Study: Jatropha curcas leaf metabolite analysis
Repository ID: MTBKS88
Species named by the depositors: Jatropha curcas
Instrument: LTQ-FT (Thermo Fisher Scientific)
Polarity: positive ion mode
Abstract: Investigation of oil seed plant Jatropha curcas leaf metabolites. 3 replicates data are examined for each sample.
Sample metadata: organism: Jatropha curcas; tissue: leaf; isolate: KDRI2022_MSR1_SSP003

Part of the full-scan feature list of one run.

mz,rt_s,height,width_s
407.116,403,1.9e4,10
516.134,403,1.7e4,8
429.099,403,1.2e4,10
399.097,403,1.1e4,10
647.135,403,9.8e3,10
420.091,403,7.4e3,10
324.068,403,6.9e3,8
385.134,403,5.6e3,8
500.123,403,4.4e3,6
308.069,403,4.3e3,8
436.097,405,2.2e4,6
377.042,405,2.0e4,13
529.108,405,2.0e4,8
811.921,405,1.1e4,26
629.124,405,8.7e3,12
513.086,405,8.5e3,8
515.083,405,7.7e3,12
324.064,405,7.5e3,12
304.641,405,7.1e3,24
439.093,405,4.9e3,10
472.098,405,4.8e3,8
305.142,405,4.6e3,59
439.101,405,4.4e3,10
405.208,405,4.3e3,18
305.135,405,4.2e3,10
405.447,405,3.7e3,26
449.106,405,3.6e3,8
278.061,405,3.5e3,6
340.066,406,2.3e4,10
379.039,406,1.5e4,26
249.207,406,1.3e4,16
266.233,406,8.8e3,37
356.060,406,7.4e3,5
540.947,406,7.1e3,22
461.088,406,6.3e3,10
443.078,406,4.9e3,7
248.552,406,4.1e3,15
612.208,406,3.9e3,26
378.071,406,3.7e3,11
487.097,406,3.4e3,8
